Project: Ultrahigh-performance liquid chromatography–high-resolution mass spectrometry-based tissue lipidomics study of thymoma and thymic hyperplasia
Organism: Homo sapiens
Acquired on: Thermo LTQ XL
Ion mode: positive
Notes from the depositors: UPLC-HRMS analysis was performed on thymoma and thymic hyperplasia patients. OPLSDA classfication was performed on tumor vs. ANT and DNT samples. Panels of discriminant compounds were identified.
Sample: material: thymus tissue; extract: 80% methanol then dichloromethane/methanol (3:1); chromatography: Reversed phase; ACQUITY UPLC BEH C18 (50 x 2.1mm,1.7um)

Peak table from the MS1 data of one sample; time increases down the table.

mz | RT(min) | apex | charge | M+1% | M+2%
750.659 | 15.55 | 3.5e3 | - | - | -
917.798 | 15.57 | 1.8e4 | - | - | -
338.333 | 15.57 | 1.1e4 | - | - | -
200.038 | 15.57 | 7.1e3 | - | - | -
151.036 | 15.57 | 4.4e3 | - | - | -
848.299 | 15.57 | 3.4e3 | - | - | -
423.306 | 15.59 | 9.7e3 | - | - | -
822.716 | 15.59 | 3.2e3 | - | - | -
892.782 | 15.60 | 4.1e3 | - | - | -
117.146 | 15.60 | 3.5e3 | - | - | -
384.299 | 15.60 | 3.1e3 | - | - | -
163.133 | 15.60 | 2.9e3 | - | - | -
664.659 | 15.62 | 3.0e3 | - | - | -
338.329 | 15.64 | 1.2e4 | - | - | -
102.129 | 15.64 | 9.4e3 | - | - | -
892.737 | 15.64 | 8.0e3 | - | - | -
413.266 | 15.64 | 7.3e3 | - | - | -
384.308 | 15.64 | 5.7e3 | - | - | -
272.938 | 15.64 | 5.1e3 | - | - | -
102.130 | 15.64 | 4.7e3 | - | - | -
121.126 | 15.64 | 3.4e3 | - | - | -
102.133 | 15.64 | 2.8e3 | - | - | -
384.334 | 15.65 | 1.9e4 | - | - | -
338.322 | 15.65 | 4.6e3 | - | - | -
920.769 | 15.65 | 4.3e3 | - | - | -
404.313 | 15.65 | 3.7e3 | - | - | -
434.323 | 15.67 | 9.4e3 | - | - | -
384.384 | 15.67 | 4.6e3 | - | - | -
299.306 | 15.67 | 3.6e3 | - | - | -
840.705 | 15.67 | 3.5e3 | - | - | -
920.310 | 15.69 | 2.0e4 | 1 | 74 | 74
768.698 | 15.69 | 5.0e3 | - | - | -
776.674 | 15.69 | 4.2e3 | - | - | -
1056.297 | 15.69 | 4.0e3 | 1 | 80 | -
294.982 | 15.69 | 3.9e3 | - | - | -
384.303 | 15.69 | 3.5e3 | - | - | -
862.747 | 15.70 | 9.6e3 | 1 | 80 | -
713.646 | 15.70 | 7.3e3 | - | - | -
152.070 | 15.70 | 6.3e3 | - | - | -
893.740 | 15.70 | 5.2e3 | - | - | -
740.686 | 15.70 | 4.2e3 | - | - | -
1054.295 | 15.70 | 4.1e3 | - | - | -
966.313 | 15.70 | 4.1e3 | - | - | -
256.264 | 15.70 | 4.0e3 | - | - | -
924.308 | 15.70 | 3.7e3 | - | - | -
636.664 | 15.70 | 3.5e3 | - | - | -
743.615 | 15.70 | 3.2e3 | - | - | -
897.751 | 15.72 | 3.7e3 | - | - | -
161.071 | 15.74 | 4.6e3 | - | - | -
764.676 | 15.75 | 3.9e4 | 1 | 40 | -
738.659 | 15.75 | 1.6e4 | 1 | 51 | -
198.175 | 15.75 | 1.1e4 | - | - | -
176.107 | 15.75 | 7.6e3 | - | - | -
1055.296 | 15.75 | 5.4e3 | - | - | -
769.631 | 15.75 | 4.7e3 | - | - | -
832.714 | 15.75 | 3.7e3 | - | - | -
161.107 | 15.75 | 3.4e3 | - | - | -
128.070 | 15.75 | 3.2e3 | - | - | -
790.690 | 15.77 | 3.3e4 | 1 | 42 | -
712.644 | 15.77 | 1.8e4 | - | - | -
287.074 | 15.77 | 6.7e3 | - | - | -
921.752 | 15.77 | 6.4e3 | 1 | 57 | -
866.721 | 15.77 | 5.5e3 | - | - | -
869.719 | 15.77 | 4.5e3 | - | - | -
785.605 | 15.77 | 4.3e3 | - | - | -
190.106 | 15.77 | 4.1e3 | - | - | -
800.154 | 15.77 | 3.8e3 | - | - | -
811.619 | 15.77 | 3.5e3 | - | - | -
301.141 | 15.77 | 3.4e3 | - | - | -
136.062 | 15.77 | 3.2e3 | - | - | -
384.337 | 15.79 | 2.3e4 | - | - | -
822.664 | 15.79 | 3.9e3 | - | - | -
834.718 | 15.79 | 3.4e3 | - | - | -
387.357 | 15.79 | 3.1e3 | - | - | -
837.635 | 15.80 | 5.8e3 | - | - | -
678.675 | 15.80 | 3.4e3 | - | - | -
844.738 | 15.82 | 1.6e4 | 1 | 68 | -
200.038 | 15.82 | 7.8e3 | - | - | -
795.647 | 15.82 | 4.1e3 | - | - | -
158.118 | 15.82 | 3.3e3 | - | - | -
837.738 | 15.82 | 3.0e3 | - | - | -
430.372 | 15.82 | 2.9e3 | - | - | -
392.294 | 15.82 | 2.8e3 | - | - | -
821.660 | 15.84 | 6.0e3 | - | - | -
295.004 | 15.84 | 4.6e3 | - | - | -
429.379 | 15.84 | 4.0e3 | - | - | -
152.947 | 15.84 | 2.8e3 | - | - | -
944.826 | 15.85 | 1.3e4 | 1 | 65 | -
895.734 | 15.85 | 1.2e4 | 1 | 54 | -
918.752 | 15.85 | 7.5e3 | 1 | 73 | -
838.749 | 15.85 | 4.3e3 | - | - | -
864.784 | 15.85 | 4.0e3 | - | - | -
284.331 | 15.85 | 3.9e3 | - | - | -
937.724 | 15.85 | 3.1e3 | - | - | -
436.349 | 15.85 | 3.0e3 | - | - | -
918.811 | 15.87 | 3.3e4 | 1 | 72 | -
384.338 | 15.87 | 2.7e4 | 1 | 27 | -
429.393 | 15.87 | 1.2e4 | - | - | -
847.676 | 15.87 | 4.1e3 | - | - | -
664.456 | 15.87 | 3.2e3 | - | - | -
115.086 | 15.87 | 3.1e3 | - | - | -
362.326 | 15.87 | 3.0e3 | - | - | -
842.723 | 15.89 | 4.2e4 | 1 | 51 | -
865.767 | 15.89 | 1.1e4 | - | - | -
911.708 | 15.89 | 5.7e3 | 1 | 75 | -
429.480 | 15.89 | 5.6e3 | - | - | -
726.659 | 15.89 | 4.2e3 | - | - | -
848.679 | 15.89 | 4.0e3 | - | - | -
485.467 | 15.90 | 2.1e4 | - | - | -
863.651 | 15.90 | 4.8e3 | - | - | -
471.415 | 15.92 | 5.1e3 | - | - | -
157.134 | 15.92 | 3.4e3 | - | - | -
908.748 | 15.94 | 2.8e4 | 1 | 73 | 28
897.773 | 15.94 | 1.6e4 | - | - | -
200.039 | 15.94 | 7.7e3 | - | - | -
915.683 | 15.95 | 2.5e4 | 1 | 58 | -
899.708 | 15.95 | 2.3e4 | 1 | 72 | -
944.768 | 15.95 | 1.5e4 | 1 | 59 | -
752.674 | 15.95 | 1.3e4 | 1 | 42 | -
873.693 | 15.95 | 8.5e3 | - | - | -
889.666 | 15.95 | 8.3e3 | 1 | 65 | -
429.422 | 15.95 | 7.6e3 | - | - | -
284.295 | 15.95 | 3.9e3 | - | - | -
864.655 | 15.95 | 3.4e3 | - | - | -
860.734 | 15.95 | 3.3e3 | - | - | -
850.749 | 15.95 | 2.9e3 | - | - | -
994.328 | 15.97 | 2.0e4 | 1 | 82 | 78
104.070 | 15.97 | 9.1e3 | - | - | -
1128.314 | 15.97 | 5.5e3 | - | - | -
972.801 | 15.97 | 4.9e3 | 1 | 85 | -
384.387 | 15.97 | 4.4e3 | - | - | -
139.050 | 15.97 | 4.3e3 | - | - | -
393.291 | 15.97 | 4.1e3 | - | - | -
158.964 | 15.97 | 3.7e3 | - | - | -
384.401 | 15.97 | 3.5e3 | - | - | -
912.763 | 15.97 | 3.2e3 | - | - | -
286.238 | 15.97 | 3.0e3 | - | - | -
384.393 | 15.97 | 3.0e3 | - | - | -
141.113 | 15.99 | 7.7e3 | - | - | -
885.672 | 15.99 | 6.2e3 | 1 | 75 | -
384.313 | 15.99 | 5.3e3 | - | - | -
180.081 | 15.99 | 3.9e3 | - | - | -
932.805 | 15.99 | 3.3e3 | - | - | -
946.855 | 15.99 | 3.3e3 | - | - | -
682.488 | 15.99 | 2.8e3 | - | - | -
802.763 | 16.00 | 7.6e3 | 1 | 67 | -
946.767 | 16.00 | 5.2e3 | - | - | -
455.419 | 16.00 | 3.9e3 | - | - | -
966.326 | 16.00 | 3.8e3 | - | - | -
385.366 | 16.00 | 3.7e3 | - | - | -
847.820 | 16.00 | 3.4e3 | - | - | -
831.725 | 16.00 | 2.9e3 | - | - | -
424.301 | 16.00 | 2.9e3 | - | - | -
241.584 | 16.00 | 2.8e3 | - | - | -
432.413 | 16.00 | 2.8e3 | - | - | -
138.091 | 16.02 | 5.3e3 | - | - | -
1129.315 | 16.02 | 4.2e3 | 1 | 107 | 92
901.646 | 16.02 | 3.9e3 | - | - | -
330.264 | 16.02 | 3.9e3 | - | - | -
158.118 | 16.02 | 3.9e3 | - | - | -
386.360 | 16.02 | 3.6e3 | - | - | -
132.065 | 16.02 | 3.1e3 | - | - | -
710.518 | 16.02 | 2.9e3 | - | - | -
864.764 | 16.03 | 1.7e4 | - | - | -
429.393 | 16.03 | 1.2e4 | - | - | -
198.170 | 16.03 | 1.1e4 | - | - | -
324.217 | 16.03 | 1.0e4 | - | - | -
870.737 | 16.03 | 6.1e3 | - | - | -
947.846 | 16.03 | 5.3e3 | 1 | 59 | -
998.336 | 16.03 | 4.8e3 | - | - | -
102.124 | 16.03 | 4.1e3 | - | - | -
917.689 | 16.03 | 3.8e3 | - | - | -
319.304 | 16.03 | 3.2e3 | - | - | -
216.159 | 16.03 | 3.0e3 | - | - | -
934.813 | 16.03 | 2.9e3 | - | - | -
778.691 | 16.05 | 1.5e4 | 1 | 48 | -
804.706 | 16.05 | 1.0e4 | - | - | -
874.697 | 16.05 | 5.9e3 | - | - | -
404.313 | 16.05 | 4.5e3 | - | - | -
830.722 | 16.05 | 4.5e3 | - | - | -
630.418 | 16.05 | 3.4e3 | - | - | -
904.798 | 16.05 | 2.8e3 | - | - | -
856.738 | 16.07 | 5.6e3 | - | - | -
144.102 | 16.07 | 5.3e3 | - | - | -
998.323 | 16.07 | 4.6e3 | - | - | -
406.338 | 16.07 | 3.7e3 | - | - | -
125.071 | 16.07 | 3.5e3 | - | - | -
355.368 | 16.07 | 3.2e3 | - | - | -
833.741 | 16.07 | 3.2e3 | - | - | -
118.122 | 16.07 | 2.9e3 | - | - | -
740.675 | 16.08 | 2.6e4 | 1 | 40 | 10
771.645 | 16.08 | 6.0e3 | 1 | 51 | -
882.747 | 16.08 | 4.7e3 | 1 | 82 | -
135.003 | 16.08 | 3.6e3 | - | - | -
228.990 | 16.08 | 3.2e3 | - | - | -
1046.793 | 16.08 | 3.1e3 | - | - | -
925.723 | 16.10 | 9.9e3 | 1 | 58 | -
941.698 | 16.10 | 8.6e3 | 1 | 57 | -
250.972 | 16.10 | 4.6e3 | - | - | -
787.620 | 16.10 | 3.7e3 | - | - | -
